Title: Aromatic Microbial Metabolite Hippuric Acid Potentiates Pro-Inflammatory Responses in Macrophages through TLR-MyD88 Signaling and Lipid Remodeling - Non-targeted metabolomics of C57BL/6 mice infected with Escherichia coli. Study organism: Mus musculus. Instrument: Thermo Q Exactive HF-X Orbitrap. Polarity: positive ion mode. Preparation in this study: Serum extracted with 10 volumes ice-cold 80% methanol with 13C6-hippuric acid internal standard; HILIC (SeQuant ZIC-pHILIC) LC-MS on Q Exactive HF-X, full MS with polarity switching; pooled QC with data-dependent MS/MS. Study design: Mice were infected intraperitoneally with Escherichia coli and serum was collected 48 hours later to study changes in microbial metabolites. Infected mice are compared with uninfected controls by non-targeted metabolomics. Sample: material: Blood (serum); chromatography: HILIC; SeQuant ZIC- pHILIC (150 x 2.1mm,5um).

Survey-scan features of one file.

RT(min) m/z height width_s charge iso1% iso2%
16.84 239.9802 1.1e5 42 - - -
16.86 212.0900 6.0e5 32 - - -
16.86 305.2521 1.1e5 119 - - -
16.88 396.8998 2.0e6 54 - - -
16.88 176.9672 3.2e5 34 - - -
16.88 193.9932 1.7e5 46 - - -
16.88 76.0759 1.3e5 70 - - -
16.90 478.8487 1.3e5 17 - - -
16.90 287.2222 1.1e5 53 - - -
16.92 217.9983 1.4e6 154 - - -
16.92 416.8740 3.1e5 101 - - -
16.92 438.8561 2.8e5 54 - - -
16.92 596.8096 1.8e5 55 - - -
16.94 261.9622 1.9e5 25 - - -
16.94 99.0556 1.3e5 125 - - -
16.94 128.0710 1.2e5 167 - - -
16.96 59.0607 2.0e6 6 - - -
16.96 173.0814 1.3e6 6 - - -
16.96 168.0693 2.6e5 136 - - -
16.96 538.1636 1.2e5 51 - - -
16.96 212.1126 1.1e5 32 - - -
16.98 172.1336 2.3e6 16 - - -
17.00 168.1387 1.5e5 123 - - -
17.00 176.9902 1.3e5 117 - - -
17.01 194.0037 2.1e5 41 - - -
17.01 209.1906 1.2e5 125 - - -
17.03 374.9178 3.2e6 137 - - -
17.03 748.8290 2.2e5 54 - - -
17.03 420.8579 1.8e5 71 - - -
17.03 95.9969 1.5e5 8 - - -
17.03 376.9221 1.1e5 31 - - -
17.07 127.0869 1.2e5 9 - - -
17.09 59.0607 1.8e6 8 - - -
17.09 144.1387 1.1e5 135 - - -
17.11 152.1285 4.6e6 56 - - -
17.11 61.0399 1.5e6 6 - - -
17.11 173.0813 1.2e6 5 - - -
17.11 212.0902 5.8e5 32 - - -
17.13 214.0914 3.1e6 44 - - -
17.13 162.1128 3.0e5 12 - - -
17.13 396.8877 2.0e5 105 - - -
17.13 218.1392 1.2e5 56 - - -
17.13 92.0709 1.2e5 87 - - -
17.15 102.0553 1.5e5 168 - - -
17.17 95.9970 1.1e5 9 - - -
17.17 327.0786 1.0e5 36 - - -
17.18 61.0400 1.4e6 8 - - -
17.18 302.9762 1.2e5 79 - - -
17.20 170.0969 1.1e5 104 - - -
17.22 463.1467 2.7e5 120 - - -
17.24 147.1020 1.6e5 31 - - -
17.24 98.0603 1.2e5 86 - - -
17.24 87.0556 1.2e5 69 - - -
17.24 258.9205 1.2e5 26 - - -
17.26 217.1076 5.0e6 27 - - -
17.26 239.1396 4.1e6 54 - - -
17.28 135.0808 2.6e5 159 - - -
17.30 176.9674 3.9e5 24 - - -
17.30 726.8470 2.9e5 120 - - -
17.30 180.0660 1.2e5 39 - - -
17.32 172.1337 2.1e6 15 - - -
17.35 59.0607 1.8e6 15 - - -
17.35 74.0602 1.4e6 145 - - -
17.35 200.1286 1.2e5 35 - - -
17.35 275.9133 1.2e5 35 - - -
17.37 181.1592 1.2e5 73 - - -
17.37 112.0760 1.1e5 10 - - -
17.39 173.0814 1.5e6 65 - - -
17.39 257.9489 1.7e5 128 - - -
17.39 176.9580 1.1e5 10 - - -
17.41 59.0607 1.8e6 12 - - -
17.41 574.8276 2.9e5 84 - - -
17.41 193.9933 1.7e5 16 - - -
17.41 76.0759 1.2e5 102 - - -
17.43 280.9942 4.2e5 147 - - -
17.43 210.1342 1.3e5 171 - - -
17.43 227.1283 1.1e5 162 - - -
17.45 172.1337 2.5e6 10 - - -
17.45 550.8820 1.0e6 131 - - -
17.45 130.0503 1.6e5 114 - - -
17.47 217.1076 4.6e6 7 - - -
17.47 212.0714 2.3e5 94 - - -
17.47 106.0866 1.3e5 212 - - -
17.49 176.9805 1.5e5 14 - - -
17.49 165.0914 1.2e5 43 - - -
17.49 199.9571 1.2e5 70 - - -
17.50 232.1913 1.5e5 39 - - -
17.50 120.0659 1.3e5 148 - - -
17.52 195.1233 7.7e5 75 1 14 -
17.52 58.0654 1.3e5 25 - - -
17.54 186.1130 1.1e5 165 - - -
17.56 91.0545 2.0e6 92 - - -
17.56 239.1066 2.7e5 140 - - -
17.56 194.0035 1.8e5 49 - - -
17.56 105.0701 1.5e5 19 - - -
17.58 59.0607 1.7e6 6 - - -
17.58 223.1698 1.2e5 43 - - -
17.60 141.0513 1.1e5 23 - - -
17.62 176.9533 1.4e5 66 - - -
17.62 141.1278 1.3e5 84 - - -
17.64 171.1133 5.3e6 52 - - -
17.64 61.0400 1.9e6 28 - - -
17.64 191.1113 1.6e5 23 - - -
17.64 214.1023 1.5e5 135 - - -
17.66 212.0898 7.5e5 33 - - -
17.67 124.0972 4.0e6 22 - - -
17.67 80.0497 1.0e6 26 - - -
17.67 105.0700 1.3e5 6 - - -
17.67 244.1185 1.3e5 106 - - -
17.67 536.8861 1.1e5 42 - - -
17.69 79.0214 1.7e6 12 - - -
17.71 199.0971 1.3e5 169 - - -
17.73 572.8515 1.1e5 97 - - -
17.75 220.1827 4.1e5 168 - - -
17.75 212.1650 1.2e5 83 - - -
17.75 145.1227 1.1e5 54 - - -
17.77 398.8759 3.2e5 138 - - -
17.77 104.0458 1.3e5 143 - - -
17.79 354.9399 2.8e5 117 - - -
17.81 414.8493 1.3e5 10 - - -
17.81 176.9794 1.2e5 15 - - -
17.83 136.0219 1.6e6 198 - - -
17.83 196.0026 3.0e5 153 - - -
17.83 160.1336 2.6e5 187 - - -
17.83 164.1367 1.2e5 175 - - -
17.83 212.0795 1.0e5 41 - - -
17.86 584.8198 1.1e5 79 - - -
17.88 176.9674 3.7e5 25 - - -
17.88 446.1205 1.8e5 88 - - -
17.88 204.1236 1.2e5 108 - - -
17.88 392.9157 1.1e5 38 - - -
17.92 464.1443 1.8e5 194 - - -
17.92 164.0673 1.6e5 26 - - -
17.92 187.1334 1.3e5 204 - - -
17.92 199.1334 1.1e5 44 - - -
17.96 61.0400 1.7e6 22 - - -
17.96 86.0603 1.4e6 187 - - -
17.96 176.9673 3.2e5 20 - - -
17.96 371.1019 1.9e5 130 - - -
17.96 58.0654 1.5e5 49 - - -
17.98 212.0898 6.5e5 43 - - -
17.98 105.0702 2.0e5 34 - - -
17.98 144.1104 1.6e5 178 - - -
17.98 287.2221 1.1e5 42 - - -
17.98 90.0553 1.1e5 71 - - -
18.00 172.1337 2.2e6 7 - - -
18.00 107.0706 1.4e6 511 - - -
18.00 212.0908 6.0e5 19 - - -
18.00 215.0947 2.9e5 146 - - -
18.01 239.1395 4.9e6 41 - - -
18.01 212.1016 6.7e5 142 - - -
18.01 213.0954 5.2e5 143 - - -
18.01 176.9761 3.7e5 57 - - -
18.01 210.0801 2.8e5 137 - - -
18.01 212.1126 1.4e5 38 - - -
18.01 195.0657 1.4e5 24 - - -
18.01 212.1650 1.3e5 37 - - -
18.01 274.9157 1.1e5 33 - - -
18.03 97.0287 1.3e5 75 - - -
18.03 371.3163 1.1e5 88 - - -
18.03 112.0760 1.0e5 69 - - -
18.05 217.1804 3.0e5 197 - - -
18.07 212.1004 7.2e5 49 - - -
18.07 199.9876 3.3e5 140 - - -
18.07 95.9970 1.3e5 49 - - -
18.07 195.1385 1.2e5 35 - - -
18.09 74.0603 1.6e6 29 - - -
18.09 53.0235 6.5e5 153 - - -
18.09 374.9053 1.9e5 70 - - -
18.09 155.1434 1.3e5 58 - - -
18.09 131.0706 1.2e5 122 - - -
18.11 59.0607 2.1e6 38 - - -
18.11 213.0927 2.9e5 129 - - -
18.11 146.1179 2.3e5 137 - - -
18.11 239.9676 1.9e5 139 - - -
18.11 412.8736 1.1e5 26 - - -
18.13 196.0808 4.3e5 163 - - -
18.13 157.9889 3.3e5 155 - - -
18.13 212.1211 2.3e5 79 - - -
18.13 212.1080 1.5e5 31 - - -
18.13 197.1178 1.4e5 132 - - -
18.13 116.9623 1.1e5 14 - - -
18.13 202.1078 1.0e5 39 - - -
18.15 152.1285 4.5e6 36 - - -
18.15 145.1227 1.1e5 59 - - -
18.17 246.1705 1.3e5 176 - - -
18.20 176.9673 3.7e5 14 - - -
18.20 195.0017 2.6e5 151 - - -
18.20 194.9954 1.0e5 20 - - -
18.22 124.0972 4.0e6 15 - - -
18.24 194.9824 1.1e5 38 - - -
18.30 176.9674 3.8e5 18 - - -
18.32 408.8555 1.6e5 76 - - -
18.34 212.1026 5.4e5 5 - - -
18.34 253.9650 2.2e5 136 - - -
18.34 187.0969 1.1e5 12 - - -
18.35 254.9490 3.7e5 134 - - -
18.35 212.1195 2.2e5 34 - - -
18.35 314.9445 1.7e5 154 - - -
18.35 105.0701 1.4e5 10 - - -
18.35 130.0947 1.2e5 77 - - -
18.35 176.1287 1.1e5 16 - - -
18.37 176.0923 1.5e5 54 - - -
18.37 212.1105 1.2e5 8 - - -
18.39 194.0033 1.6e5 43 - - -
18.39 566.8468 1.3e5 103 - - -
18.41 124.0972 4.1e6 8 - - -
18.41 369.9623 3.6e5 120 - - -
18.41 411.9186 2.1e5 120 - - -
18.41 273.9180 1.8e5 122 - - -
18.41 60.0811 1.5e5 52 - - -
18.41 296.9718 1.3e5 137 - - -
18.43 129.1277 4.0e5 203 - - -
18.45 172.1336 1.9e6 10 - - -
18.45 212.1003 6.0e5 19 - - -
18.45 212.0771 1.8e5 14 - - -
18.47 115.0757 1.6e6 198 - - -
18.47 61.0400 1.6e6 16 - - -
18.47 113.0600 4.9e5 197 - - -
18.47 176.9671 3.8e5 9 - - -
18.47 256.1912 2.1e5 156 - - -
18.47 188.1650 1.4e5 137 - - -
18.47 393.9080 1.3e5 57 - - -
18.47 81.0173 1.3e5 131 - - -
18.49 136.0219 1.6e6 57 - - -
18.49 101.0600 1.1e6 84 - - -
18.49 173.1290 2.4e5 171 - - -
18.49 193.9932 1.8e5 42 - - -
18.49 132.0659 1.3e5 162 - - -
18.49 216.1681 1.1e5 55 - - -
18.51 239.1395 5.1e6 12 - - -
18.52 172.1336 2.1e6 9 - - -
18.52 291.6405 1.9e5 43 - - -
18.52 105.0700 1.7e5 15 - - -
18.54 79.0214 1.7e6 36 - - -
18.54 178.9759 5.1e5 148 - - -
18.54 409.8533 1.3e5 110 - - -
18.56 235.9669 1.6e6 116 - - -
18.56 176.9911 1.4e5 126 - - -
18.56 226.1079 1.2e5 76 - - -
18.56 414.8494 1.0e5 17 - - -
18.58 300.6459 2.8e5 41 - - -
18.58 431.9094 1.4e5 39 - - -
18.58 187.1446 1.1e5 55 - - -
18.60 124.0972 4.1e6 11 - - -
18.60 195.0884 6.0e5 172 - - -
18.60 252.9934 2.1e5 68 - - -
18.60 150.1129 1.1e5 167 - - -
18.62 214.0913 4.2e6 117 - - -
18.62 53.0231 8.8e5 154 - - -
18.62 158.9611 8.2e5 140 - - -
18.62 58.0647 1.1e5 138 - - -
18.64 61.0400 1.6e6 18 - - -
18.64 74.0602 1.5e6 32 - - -
18.64 212.0902 9.6e5 24 - - -
18.64 290.9445 1.6e5 136 - - -
18.64 117.9598 1.2e5 42 - - -
18.66 257.9782 2.3e5 118 - - -
18.68 143.1071 1.8e6 148 - - -
18.68 107.0706 1.4e6 341 - - -
18.68 129.0913 1.3e6 205 - - -
18.68 194.9954 1.3e5 18 - - -
18.68 159.1020 1.1e5 171 - - -
18.69 124.0972 4.1e6 18 - - -
18.69 190.1443 1.4e5 176 - - -
18.71 552.8583 5.0e5 78 - - -
18.71 704.8645 3.1e5 91 - - -
18.71 410.9470 1.4e5 86 - - -
18.71 212.1131 1.3e5 28 - - -
18.73 239.1395 5.1e6 19 - - -
18.73 99.0444 3.0e5 180 - - -
18.73 393.9205 2.8e5 85 - - -
18.73 574.8401 2.3e5 113 - - -
18.73 284.9616 1.3e5 31 - - -
18.73 296.9177 1.2e5 61 - - -
18.75 172.1336 2.0e6 9 - - -
18.75 528.9002 1.4e6 118 1 7 -
18.75 550.8696 2.0e5 86 - - -
18.75 137.0253 1.2e5 35 - - -
18.77 100.0396 1.5e5 7 - - -
18.79 255.9452 2.2e5 120 - - -
18.79 116.0790 1.3e5 94 - - -
18.81 163.0394 1.7e5 117 - - -
18.81 728.8088 1.4e5 79 - - -
18.81 88.0396 1.3e5 95 - - -
18.81 95.9970 1.2e5 43 - - -
18.81 202.1078 1.0e5 19 - - -
18.83 217.1075 4.7e6 14 - - -
18.83 59.0607 1.6e6 8 - - -
18.83 552.8457 5.3e5 89 - - -
18.83 394.8920 4.5e5 120 - - -
18.83 392.9157 1.2e5 43 - - -
18.84 127.0757 6.7e5 217 - - -
18.84 176.9681 3.2e5 10 - - -
18.84 176.9764 3.0e5 23 - - -
18.84 60.0560 2.2e5 49 - - -
18.84 194.0036 1.6e5 22 - - -
18.84 204.1235 1.3e5 53 - - -
18.86 376.8938 7.0e5 79 - - -
18.86 728.8235 1.6e5 57 - - -
18.88 59.0607 1.6e6 13 - - -
18.88 119.0399 6.4e5 88 - - -
18.88 259.9669 6.1e5 126 - - -
18.88 315.9424 2.4e5 134 - - -
18.88 242.1585 1.5e5 65 - - -
18.88 90.0552 1.1e5 28 - - -
18.90 171.1132 5.2e6 5 - - -
18.90 239.1395 5.0e6 35 - - -
18.90 212.0907 7.1e5 11 - - -
18.90 104.1073 4.0e5 19 - - -
18.90 236.9509 1.7e5 59 - - -
18.90 129.0550 1.3e5 49 - - -
18.90 143.0707 1.3e5 168 - - -
18.90 176.9912 1.2e5 16 - - -
18.92 143.0400 5.3e5 104 - - -
18.92 195.1021 2.2e5 203 - - -
18.92 212.0696 2.2e5 54 - - -
18.92 390.8827 1.1e5 39 - - -
18.92 216.1681 1.0e5 13 - - -
18.94 236.9385 2.6e5 48 - - -
18.96 123.0407 5.3e5 156 - - -
18.96 120.0239 1.6e5 54 - - -
18.96 275.9132 1.3e5 82 - - -
18.98 115.9644 3.2e5 18 - - -
18.98 420.8577 1.1e5 23 - - -
19.00 136.0220 1.5e6 338 - - -
19.00 97.9916 2.9e5 105 - - -
19.00 374.8952 1.9e5 25 - - -
19.00 197.0174 1.2e5 35 - - -
19.00 315.1590 1.1e5 11 - - -
19.02 124.0972 4.3e6 59 - - -
19.02 139.0183 3.3e5 153 - - -
19.02 113.0964 3.3e5 201 - - -
19.02 158.9865 2.7e5 120 - - -
19.02 277.9271 1.2e5 7 - - -
19.03 61.0400 1.5e6 16 - - -
19.03 156.9911 7.3e5 154 - - -
19.03 104.0729 1.1e5 8 - - -
19.07 384.2214 1.1e5 5 - - -
19.09 267.1724 4.2e5 18 - - -
19.09 406.2230 1.8e5 18 - - -
19.11 59.0607 1.6e6 42 - - -
19.11 250.0515 2.3e5 28 - - -
19.11 259.1698 1.2e5 19 - - -
19.13 220.9356 1.3e6 27 - - -
19.13 418.8816 1.9e5 23 - - -
19.13 436.8697 1.2e5 22 - - -
19.15 161.0965 7.5e5 25 - - -
19.15 276.9311 6.3e5 27 - - -
19.15 242.9176 4.3e5 26 - - -
19.15 310.2018 2.3e5 18 - - -
19.15 371.3163 2.0e5 22 - - -
19.15 277.2167 1.9e5 14 - - -
19.15 97.1015 1.5e5 98 - - -
19.15 203.1072 1.4e5 24 - - -
19.15 290.2695 1.3e5 15 - - -
19.15 198.1130 1.1e5 155 - - -
19.17 228.1964 2.7e6 16 1 13 -
19.17 278.2484 1.8e6 13 1 16 -
19.17 111.1172 1.8e6 28 1 7 -
19.17 294.2433 9.0e5 16 - - -
19.17 296.2589 6.0e5 14 - - -
19.17 209.1905 5.7e5 22 - - -
19.17 212.1649 4.6e5 16 - - -
19.17 278.2120 4.5e5 14 - - -
19.17 222.1494 4.3e5 16 - - -
19.17 105.0702 3.0e5 27 - - -
19.17 292.2850 2.3e5 14 - - -
19.17 245.2270 2.2e5 16 - - -
19.17 227.2011 1.9e5 27 - - -
19.17 175.1486 1.5e5 23 - - -
19.17 105.0427 1.4e5 120 - - -
19.17 336.1811 1.4e5 17 - - -
19.17 253.2166 1.3e5 14 - - -
19.17 281.2480 1.3e5 22 - - -
19.17 248.2014 1.2e5 11 - - -
19.17 151.0280 1.2e5 38 - - -
19.19 205.0865 5.5e5 16 - - -
19.19 200.1650 4.5e5 16 - - -
19.19 166.0867 4.0e5 15 - - -
19.19 207.1749 2.3e5 23 - - -
19.19 441.2984 2.1e5 17 - - -
19.19 294.2070 2.1e5 16 - - -
19.19 179.1435 1.8e5 15 - - -
19.19 312.2538 1.4e5 22 - - -
19.19 241.2166 1.4e5 18 - - -
19.19 198.1493 1.2e5 11 - - -
19.19 299.2780 1.2e5 7 - - -
19.19 301.2167 1.2e5 8 - - -
19.19 247.2273 1.1e5 15 - - -
19.19 311.2697 1.1e5 8 - - -
19.19 261.9622 1.1e5 19 - - -
19.21 170.1180 2.5e5 20 - - -
19.21 271.9756 2.2e5 117 - - -
19.21 438.8560 2.0e5 23 - - -
19.21 258.9205 1.5e5 33 - - -
19.21 265.1804 1.3e5 9 - - -
19.21 138.0918 1.2e5 23 - - -
19.21 162.0999 1.1e5 19 - - -
19.21 220.1702 1.1e5 13 - - -
